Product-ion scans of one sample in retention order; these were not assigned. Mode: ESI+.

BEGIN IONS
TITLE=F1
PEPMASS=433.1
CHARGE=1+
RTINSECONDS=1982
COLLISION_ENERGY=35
271.1 100
END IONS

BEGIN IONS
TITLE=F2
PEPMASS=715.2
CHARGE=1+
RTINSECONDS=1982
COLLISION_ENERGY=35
381.2 52
419.1 10
433.2 12
449.1 12
467.2 15
491.1 20
539.2 30
553.2 100
595.3 21
661.2 20
671.4 75
679.1 68
696.7 33
697.3 63
END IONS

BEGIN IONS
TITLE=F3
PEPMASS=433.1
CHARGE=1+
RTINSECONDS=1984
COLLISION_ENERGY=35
271.1 100
END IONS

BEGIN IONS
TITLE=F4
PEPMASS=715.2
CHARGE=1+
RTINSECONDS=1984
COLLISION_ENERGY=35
451.2 4
491.1 23
509.1 7
553.3 12
557.2 4
559.1 7
577.1 12
595.1 13
601.1 9
643.1 12
661.0 23
671.3 11
679.1 92
697.0 100
END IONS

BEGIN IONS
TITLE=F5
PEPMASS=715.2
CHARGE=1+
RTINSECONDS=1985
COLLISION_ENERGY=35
491.2 21
509.1 5
553.2 5
557.2 8
559.1 7
577.0 8
594.9 9
601.1 6
643.1 10
661.0 20
671.3 10
679.1 100
697.0 98
END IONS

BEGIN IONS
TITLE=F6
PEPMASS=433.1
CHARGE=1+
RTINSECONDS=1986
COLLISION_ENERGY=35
271.1 100
END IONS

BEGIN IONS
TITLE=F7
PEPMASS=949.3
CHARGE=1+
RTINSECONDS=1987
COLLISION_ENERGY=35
303.2 14
339.0 12
345.2 8
447.1 7
449.2 8
465.2 15
640.9 100
786.3 8
787.2 21
802.4 8
803.0 56
905.3 12
930.6 11
931.4 11
END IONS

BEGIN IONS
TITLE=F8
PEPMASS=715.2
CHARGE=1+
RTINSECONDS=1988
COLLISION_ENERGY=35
449.1 12
451.2 50
467.2 22
491.0 12
509.2 15
539.2 24
553.2 41
577.2 11
595.1 11
643.2 17
661.1 13
671.2 96
679.1 89
697.2 100
END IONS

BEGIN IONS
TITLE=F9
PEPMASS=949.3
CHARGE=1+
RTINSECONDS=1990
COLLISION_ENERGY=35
303.2 8
339.0 12
345.2 11
447.2 7
465.1 15
641.0 100
786.3 7
787.1 15
802.9 62
904.6 7
905.4 24
913.2 8
930.3 13
931.2 12
END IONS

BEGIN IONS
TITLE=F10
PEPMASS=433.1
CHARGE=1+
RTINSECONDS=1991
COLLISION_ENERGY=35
271.1 100
END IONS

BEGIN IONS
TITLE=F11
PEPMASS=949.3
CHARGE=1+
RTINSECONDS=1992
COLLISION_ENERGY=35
303.2 13
321.1 9
345.1 15
465.1 15
611.1 12
640.9 100
786.5 8
787.2 33
802.9 60
829.1 8
904.8 25
905.4 19
930.4 17
931.3 17
END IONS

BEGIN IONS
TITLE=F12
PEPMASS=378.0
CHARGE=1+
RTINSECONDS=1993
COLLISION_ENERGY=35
310.0 100
END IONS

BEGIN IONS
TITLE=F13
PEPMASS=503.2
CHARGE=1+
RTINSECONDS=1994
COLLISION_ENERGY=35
184.0 68
201.0 65
255.1 59
258.0 20
259.1 36
331.1 50
387.2 43
401.2 49
415.3 32
441.2 23
443.2 100
457.2 30
485.2 78
486.2 30
END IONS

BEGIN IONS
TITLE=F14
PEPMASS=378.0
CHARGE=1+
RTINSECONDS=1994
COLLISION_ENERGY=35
310.0 100
END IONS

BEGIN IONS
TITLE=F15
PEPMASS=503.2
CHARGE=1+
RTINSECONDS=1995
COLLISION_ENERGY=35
184.0 92
201.1 81
255.1 40
257.9 27
259.2 55
331.2 69
387.2 54
401.2 63
415.3 36
441.2 29
443.2 100
457.3 35
485.2 96
486.3 49
END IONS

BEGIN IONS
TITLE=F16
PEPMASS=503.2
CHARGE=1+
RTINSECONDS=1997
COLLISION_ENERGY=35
184.0 93
201.0 76
258.0 24
259.1 48
331.2 60
387.2 44
401.2 70
415.2 34
441.2 26
443.2 100
445.3 32
457.2 36
485.2 98
486.2 41
END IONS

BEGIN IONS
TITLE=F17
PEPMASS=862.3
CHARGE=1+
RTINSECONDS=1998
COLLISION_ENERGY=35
447.2 10
614.3 11
634.2 12
700.3 10
716.1 8
722.6 9
772.4 9
774.5 17
800.5 13
812.3 20
817.0 13
818.3 100
819.1 26
844.2 68
END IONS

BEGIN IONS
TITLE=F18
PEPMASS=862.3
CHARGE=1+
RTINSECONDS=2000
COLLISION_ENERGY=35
392.5 8
508.4 9
614.3 11
615.3 10
634.2 9
700.2 18
769.6 10
773.8 8
774.7 21
775.5 42
802.6 10
817.3 42
818.4 100
844.3 53
END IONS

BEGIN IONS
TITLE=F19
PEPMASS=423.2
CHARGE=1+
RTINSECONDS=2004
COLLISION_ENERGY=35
151.1 14
161.1 12
261.1 15
273.1 12
285.1 100
303.2 56
309.2 15
327.2 93
333.2 13
351.2 53
357.1 11
369.1 32
387.1 23
405.1 8
END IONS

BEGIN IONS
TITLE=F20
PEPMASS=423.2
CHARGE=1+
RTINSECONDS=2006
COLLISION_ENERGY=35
151.1 14
161.1 12
261.1 16
273.1 10
285.1 100
297.2 9
303.2 56
309.2 17
327.1 93
333.1 13
351.1 54
357.1 12
369.2 34
387.1 25
END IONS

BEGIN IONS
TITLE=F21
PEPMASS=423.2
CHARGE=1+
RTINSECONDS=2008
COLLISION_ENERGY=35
151.2 13
161.1 11
261.2 18
273.2 11
285.2 100
297.2 9
303.2 58
309.2 16
327.2 96
333.1 14
351.1 51
357.2 11
369.1 32
387.1 24
END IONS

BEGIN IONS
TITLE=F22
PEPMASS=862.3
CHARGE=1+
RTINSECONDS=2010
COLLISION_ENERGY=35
571.4 29
614.2 13
615.3 43
699.4 21
700.4 18
775.4 47
800.2 14
812.3 13
817.4 73
818.3 97
819.3 100
826.1 17
843.8 39
844.5 20
END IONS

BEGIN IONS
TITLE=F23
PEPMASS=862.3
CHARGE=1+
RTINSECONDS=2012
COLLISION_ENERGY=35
571.2 14
613.3 20
614.2 18
615.3 34
699.4 13
700.4 10
775.3 51
812.4 15
817.3 100
818.4 91
819.4 68
829.4 10
843.3 9
844.3 19
END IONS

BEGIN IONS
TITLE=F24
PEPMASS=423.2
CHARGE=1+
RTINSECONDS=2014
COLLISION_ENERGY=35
151.1 14
161.1 10
261.1 19
273.1 11
285.1 100
297.2 10
303.1 58
309.1 17
327.1 93
333.1 14
351.1 52
357.1 11
369.1 29
387.2 24
END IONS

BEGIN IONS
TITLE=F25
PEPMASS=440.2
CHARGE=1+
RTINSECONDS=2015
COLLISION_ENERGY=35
261.1 100
303.1 6
327.1 5
351.1 6
387.0 4
405.1 5
END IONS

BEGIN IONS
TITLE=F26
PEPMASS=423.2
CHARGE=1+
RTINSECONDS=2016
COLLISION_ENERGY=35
151.1 14
161.1 12
261.1 20
273.1 10
285.1 100
297.2 9
303.2 58
309.2 16
327.1 95
333.2 14
351.2 50
357.2 11
369.1 31
387.1 26
END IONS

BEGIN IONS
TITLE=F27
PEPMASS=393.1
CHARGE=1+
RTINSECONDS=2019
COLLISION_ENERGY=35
307.1 5
349.1 100
END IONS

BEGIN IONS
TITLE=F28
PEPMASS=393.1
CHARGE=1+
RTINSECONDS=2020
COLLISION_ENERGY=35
307.2 6
349.2 100
END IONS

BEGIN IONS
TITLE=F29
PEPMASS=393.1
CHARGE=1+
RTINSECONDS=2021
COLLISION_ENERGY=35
307.2 6
349.2 100
END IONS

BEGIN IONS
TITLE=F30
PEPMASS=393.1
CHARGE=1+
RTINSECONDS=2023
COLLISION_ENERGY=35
307.2 6
349.1 100
END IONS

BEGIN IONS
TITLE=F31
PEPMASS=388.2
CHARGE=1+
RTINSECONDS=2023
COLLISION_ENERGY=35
127.1 14
189.1 8
213.1 31
231.0 69
248.3 9
249.0 25
266.1 5
317.2 13
335.0 100
352.8 21
END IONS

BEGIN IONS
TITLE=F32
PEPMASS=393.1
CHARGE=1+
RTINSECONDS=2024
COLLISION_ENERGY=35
307.1 5
349.2 100
END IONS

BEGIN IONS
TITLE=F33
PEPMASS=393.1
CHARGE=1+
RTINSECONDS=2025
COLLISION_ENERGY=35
307.2 6
349.1 100
END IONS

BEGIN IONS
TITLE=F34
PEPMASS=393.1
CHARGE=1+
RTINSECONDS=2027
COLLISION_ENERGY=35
307.2 6
349.2 100
END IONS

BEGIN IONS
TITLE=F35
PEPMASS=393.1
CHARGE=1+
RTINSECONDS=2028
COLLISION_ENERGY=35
307.2 5
349.2 100
END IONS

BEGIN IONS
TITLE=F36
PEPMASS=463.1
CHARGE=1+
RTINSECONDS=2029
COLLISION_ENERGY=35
301.1 100
END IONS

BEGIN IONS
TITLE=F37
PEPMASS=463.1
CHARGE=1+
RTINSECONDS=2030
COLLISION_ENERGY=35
301.1 100
END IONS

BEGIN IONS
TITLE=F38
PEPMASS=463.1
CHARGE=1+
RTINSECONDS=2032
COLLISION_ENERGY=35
301.1 100
END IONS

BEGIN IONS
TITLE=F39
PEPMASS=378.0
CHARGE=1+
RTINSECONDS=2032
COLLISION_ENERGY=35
310.0 100
END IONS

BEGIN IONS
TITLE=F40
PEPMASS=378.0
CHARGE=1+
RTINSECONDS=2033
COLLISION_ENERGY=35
309.9 100
END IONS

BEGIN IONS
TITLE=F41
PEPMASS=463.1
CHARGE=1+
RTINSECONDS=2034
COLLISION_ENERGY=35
301.1 100
END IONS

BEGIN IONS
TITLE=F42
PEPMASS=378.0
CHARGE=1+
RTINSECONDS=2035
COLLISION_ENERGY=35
310.0 100
END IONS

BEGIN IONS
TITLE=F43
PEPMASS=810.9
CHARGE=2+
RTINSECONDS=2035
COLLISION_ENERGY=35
666.1 13
679.8 29
680.5 26
722.7 15
728.0 5
736.6 100
737.4 7
788.1 20
793.6 7
1065.5 8
1164.6 17
1165.5 10
1221.6 8
1222.6 5
END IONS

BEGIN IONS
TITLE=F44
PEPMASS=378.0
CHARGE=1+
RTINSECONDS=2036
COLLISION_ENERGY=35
310.0 100
END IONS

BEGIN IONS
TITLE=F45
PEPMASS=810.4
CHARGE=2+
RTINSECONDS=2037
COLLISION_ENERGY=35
666.0 16
679.8 31
680.4 26
722.6 16
736.6 100
737.4 10
788.1 17
793.2 9
994.5 5
1065.5 8
1164.5 18
1165.5 9
1221.6 9
1222.7 5
END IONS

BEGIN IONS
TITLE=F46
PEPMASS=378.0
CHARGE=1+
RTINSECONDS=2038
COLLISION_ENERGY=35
310.0 100
END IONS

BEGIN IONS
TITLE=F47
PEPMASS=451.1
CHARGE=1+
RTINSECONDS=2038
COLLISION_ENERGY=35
287.0 49
288.5 27
289.2 97
307.4 18
329.3 16
331.2 17
347.1 63
361.1 22
363.2 20
365.2 33
389.2 64
391.1 35
407.2 63
433.3 100
END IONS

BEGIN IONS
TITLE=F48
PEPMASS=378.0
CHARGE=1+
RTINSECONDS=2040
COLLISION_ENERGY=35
309.9 100
END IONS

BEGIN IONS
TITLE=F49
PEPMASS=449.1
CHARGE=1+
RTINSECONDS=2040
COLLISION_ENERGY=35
287.1 100
END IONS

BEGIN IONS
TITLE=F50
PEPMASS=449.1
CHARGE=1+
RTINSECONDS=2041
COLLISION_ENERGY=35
287.1 100
END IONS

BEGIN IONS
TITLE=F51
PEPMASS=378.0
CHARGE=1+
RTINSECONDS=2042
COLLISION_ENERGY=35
310.0 100
END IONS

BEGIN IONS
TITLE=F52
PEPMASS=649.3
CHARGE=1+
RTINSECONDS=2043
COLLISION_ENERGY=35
365.2 4
443.3 16
487.2 100
605.3 41
631.3 6
END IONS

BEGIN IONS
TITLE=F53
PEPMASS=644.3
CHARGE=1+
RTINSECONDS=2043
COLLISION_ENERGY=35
285.3 17
439.3 28
447.1 15
469.1 64
481.3 25
483.2 47
511.3 16
563.9 17
600.1 83
601.2 16
609.3 55
615.3 100
626.2 37
627.3 68
END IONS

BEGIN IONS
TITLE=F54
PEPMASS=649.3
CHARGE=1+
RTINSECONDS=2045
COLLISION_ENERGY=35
443.3 16
487.3 100
488.4 5
605.3 42
631.3 6
END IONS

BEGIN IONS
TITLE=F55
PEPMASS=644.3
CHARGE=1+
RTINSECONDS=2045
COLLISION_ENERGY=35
438.9 13
447.2 15
469.1 81
483.4 21
510.6 10
511.4 14
571.3 8
582.4 11
600.4 37
601.3 17
609.2 33
615.2 100
626.1 27
627.2 85
END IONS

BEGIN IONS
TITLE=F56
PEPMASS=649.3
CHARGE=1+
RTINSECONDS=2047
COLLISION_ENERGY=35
443.3 17
487.3 100
605.3 42
631.3 5
END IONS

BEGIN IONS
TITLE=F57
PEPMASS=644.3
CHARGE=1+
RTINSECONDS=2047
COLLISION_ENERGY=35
439.3 9
451.3 13
464.4 7
469.3 56
471.5 9
483.3 16
511.3 7
523.1 8
600.2 23
601.1 13
609.1 19
615.2 100
626.7 35
627.4 48
END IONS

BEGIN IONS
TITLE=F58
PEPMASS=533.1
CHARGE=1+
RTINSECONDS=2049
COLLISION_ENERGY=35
285.1 100
END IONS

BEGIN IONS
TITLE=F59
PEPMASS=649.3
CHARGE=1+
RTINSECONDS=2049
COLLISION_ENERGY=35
443.3 15
487.3 100
605.4 40
631.3 5
END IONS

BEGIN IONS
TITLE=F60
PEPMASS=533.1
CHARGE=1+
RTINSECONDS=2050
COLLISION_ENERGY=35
285.1 100
END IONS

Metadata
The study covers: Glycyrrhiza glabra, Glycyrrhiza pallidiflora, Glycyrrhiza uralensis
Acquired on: LTQ-FT (Thermo Fisher Scientific)
This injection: organism: Glycyrrhiza glabra; tissue: leaf; isolate: KDRI2022_SE34_GG0001
Study: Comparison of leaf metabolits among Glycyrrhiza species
